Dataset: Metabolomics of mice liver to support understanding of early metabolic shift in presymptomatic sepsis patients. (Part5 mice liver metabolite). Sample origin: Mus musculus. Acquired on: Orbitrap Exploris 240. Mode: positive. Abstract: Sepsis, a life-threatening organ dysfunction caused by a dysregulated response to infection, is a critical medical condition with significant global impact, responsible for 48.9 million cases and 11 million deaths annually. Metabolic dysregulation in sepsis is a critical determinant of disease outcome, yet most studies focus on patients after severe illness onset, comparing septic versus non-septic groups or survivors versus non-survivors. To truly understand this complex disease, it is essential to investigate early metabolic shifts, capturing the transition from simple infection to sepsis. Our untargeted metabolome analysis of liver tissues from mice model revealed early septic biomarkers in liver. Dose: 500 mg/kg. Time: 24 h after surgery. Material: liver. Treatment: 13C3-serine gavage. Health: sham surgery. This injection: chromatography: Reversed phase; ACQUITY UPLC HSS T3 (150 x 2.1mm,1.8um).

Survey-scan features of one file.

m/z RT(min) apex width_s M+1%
245.113 1.89 2.6e5 3 -
88.039 1.89 2.5e5 3 -
140.143 1.89 1.6e5 3 -
134.081 1.90 8.3e5 3 -
241.130 1.90 5.9e5 2 -
267.137 1.90 2.9e5 3 -
185.128 1.90 2.0e5 5 20
369.250 1.90 1.7e5 5 21
84.044 1.92 1.3e6 3 4
176.103 1.92 2.8e5 3 -
130.086 1.94 5.0e5 3 7
195.086 1.96 1.4e6 3 14
127.039 1.96 1.3e6 3 14
173.092 1.96 1.0e6 3 9
295.011 1.96 9.8e5 3 16
414.157 1.96 9.3e5 3 36
220.078 1.96 8.4e5 3 23
97.028 1.96 8.3e5 2 14
233.042 1.96 7.4e5 3 13
276.155 1.96 5.1e5 3 11
246.181 1.96 5.0e5 3 -
333.213 1.96 3.9e5 3 -
183.097 1.96 3.3e5 3 -
489.090 1.96 3.2e5 3 -
148.060 1.96 2.9e5 3 -
109.028 1.96 2.4e5 3 10
203.103 1.96 2.3e5 11 -
238.109 1.96 2.2e5 3 16
443.084 1.96 2.1e5 2 -
91.039 1.96 1.8e5 3 -
317.218 1.96 1.8e5 3 -
99.044 1.96 1.6e5 3 -
213.111 1.96 1.6e5 3 -
205.082 1.97 2.3e5 3 -
276.166 1.97 2.2e5 3 -
272.172 1.99 3.4e5 3 -
205.100 2.00 8.3e5 3 12
114.091 2.00 1.9e5 8 -
418.157 2.04 3.3e5 14 18
130.050 2.05 2.9e5 4 -
102.055 2.05 1.8e5 2 -
189.087 2.07 6.4e5 4 9
251.070 2.07 3.8e5 3 11
172.060 2.07 3.3e5 4 10
116.071 2.07 2.2e5 14 7
303.203 2.08 2.3e5 4 -
190.964 2.09 5.9e5 4 -
233.149 2.09 2.2e5 4 -
189.073 2.09 2.1e5 17 8
308.899 2.09 1.8e5 6 -
233.113 2.10 1.5e6 4 9
361.219 2.11 2.5e5 4 -
264.101 2.13 3.3e5 4 9
88.076 2.13 1.9e5 4 -
101.060 2.15 1.0e6 4 5
230.113 2.16 3.4e5 4 13
73.969 2.16 2.9e5 8 -
189.123 2.17 7.2e5 4 8
201.123 2.20 2.0e5 4 -
346.209 2.20 1.9e5 4 12
246.156 2.22 9.9e5 4 9
158.118 2.28 7.5e5 5 9
249.983 2.33 3.1e5 4 -
353.029 2.33 2.6e5 3 -
102.055 2.33 2.3e5 5 -
333.188 2.35 3.1e5 5 13
278.153 2.35 1.7e5 4 16
274.187 2.40 8.7e5 5 12
237.090 2.40 2.8e5 4 9
260.160 2.44 3.8e5 4 10
308.091 2.47 1.6e6 4 15
161.092 2.47 1.5e6 4 7
260.197 2.47 1.2e6 4 13
90.055 2.47 2.7e5 4 -
183.074 2.47 1.7e5 4 -
118.086 2.49 9.0e5 23 -
276.167 2.54 1.7e6 5 12
88.076 2.56 2.1e5 84 -
120.066 2.59 2.0e5 5 -
218.113 2.60 1.4e6 5 9
200.103 2.60 1.2e6 4 9
201.087 2.60 1.0e6 4 9
191.103 2.60 4.1e5 4 8
84.044 2.62 1.6e6 5 5
229.975 2.62 1.7e5 4 -
269.161 2.65 4.3e5 5 14
306.159 2.66 9.6e5 5 14
114.055 2.67 1.1e6 4 6
269.161 2.77 7.2e5 5 13
217.129 2.78 2.5e5 5 10
309.138 2.81 1.6e5 4 16
187.058 2.84 6.8e5 5 9
133.050 2.84 6.5e5 5 6
150.076 2.84 4.5e5 5 7
85.028 2.84 1.6e5 5 -
115.039 2.86 2.0e5 5 -
231.097 2.86 1.8e5 5 9
118.086 2.88 8.8e5 27 -
310.176 2.93 1.8e5 5 14
265.085 2.96 2.9e5 5 9
135.969 3.02 4.4e5 122 -
72.081 3.08 3.9e5 5 5
276.119 3.08 1.6e5 5 11
118.086 3.09 8.7e5 12 -
212.113 3.17 7.0e5 4 12
163.060 3.17 4.8e5 4 11
217.068 3.17 3.2e5 4 13
89.964 3.20 8.2e5 104 -
263.889 3.20 2.7e5 109 -
306.159 3.25 3.8e5 5 12
176.972 3.28 2.4e5 187 -
117.959 3.29 1.6e6 148 -
191.103 3.29 7.9e5 4 9
278.117 3.33 6.6e5 5 10
112.051 3.33 5.3e5 5 5
139.050 3.33 3.1e5 4 6
244.093 3.33 2.9e5 5 9
373.201 3.34 2.2e5 7 42
118.086 3.35 8.8e5 14 -
251.106 3.37 7.4e5 5 10
286.122 3.39 2.1e5 7 12
441.111 3.43 1.6e5 5 21
264.873 3.46 3.1e5 109 -
304.162 3.49 5.2e5 6 13
246.145 3.49 4.9e5 5 11
201.087 3.51 3.6e5 5 10
175.108 3.54 7.2e5 5 8
72.081 3.54 2.4e5 5 -
205.118 3.54 1.8e5 4 11
118.086 3.56 8.7e5 7 -
107.070 3.56 1.8e5 6 -
190.071 3.61 1.8e5 5 9
130.050 3.61 1.6e5 5 -
118.086 3.68 8.4e5 15 -
136.062 3.68 4.1e5 5 5
278.572 3.72 1.8e5 6 31
246.145 3.76 8.9e5 5 11
208.653 3.78 2.5e5 6 20
86.096 3.79 1.6e6 2 10
232.027 3.82 3.3e5 5 7
116.107 3.84 3.7e5 5 6
69.070 3.84 2.1e5 5 -
345.224 3.84 2.1e5 6 14
88.076 3.90 1.9e5 16 -
374.166 3.94 4.0e5 6 29
325.113 3.94 1.9e5 6 26
89.964 3.96 7.9e5 31 -
95.153 4.00 2.3e5 2 14
73.969 4.01 3.1e5 110 -
189.123 4.02 7.3e5 4 9
242.089 4.02 3.9e5 4 7
141.158 4.03 1.2e6 5 4
95.153 4.03 6.5e5 4 6
191.103 4.03 3.8e5 5 8
118.086 4.09 1.1e6 17 -
150.055 4.09 7.3e5 7 9
168.066 4.09 7.0e5 7 9
69.045 4.10 4.7e5 159 5
86.096 4.12 7.5e5 2 -
73.969 4.16 3.0e5 9 -
384.188 4.16 2.3e5 6 19
232.027 4.19 9.8e5 5 8
447.203 4.19 6.3e5 4 -
317.116 4.19 4.5e5 4 13
448.209 4.19 3.7e5 4 20
345.224 4.19 3.3e5 5 16
317.182 4.19 3.3e5 4 14
578.297 4.19 2.8e5 4 29
363.121 4.19 2.6e5 4 19
763.311 4.19 2.6e5 4 53
162.956 4.19 2.5e5 116 -
502.130 4.19 2.2e5 4 53
362.113 4.20 1.8e5 5 -
277.024 4.20 1.6e5 5 -
221.095 4.22 5.1e5 5 8
264.138 4.22 3.7e5 3 10
237.090 4.22 2.5e5 4 -
388.231 4.22 2.4e5 3 -
143.082 4.23 4.1e5 3 -
367.143 4.23 2.1e5 3 -
119.959 4.23 1.7e5 8 -
73.969 4.24 2.9e5 7 -
254.111 4.24 1.6e5 3 -
74.096 4.25 4.1e5 8 6
138.043 4.25 3.0e5 2 -
268.141 4.25 2.5e5 3 -
143.118 4.27 2.6e5 3 -
148.977 4.27 1.8e5 60 -
273.084 4.28 1.5e6 3 10
118.086 4.28 1.0e6 6 -
90.055 4.28 7.9e5 4 -
295.066 4.28 7.8e5 3 -
138.043 4.28 5.3e5 3 -
132.066 4.28 3.4e5 4 -
175.002 4.28 3.2e5 4 -
118.966 4.28 1.7e5 37 -
335.006 4.29 5.1e5 5 12
215.103 4.30 3.1e5 3 -
119.959 4.31 1.6e5 19 -
118.086 4.32 9.8e5 6 -
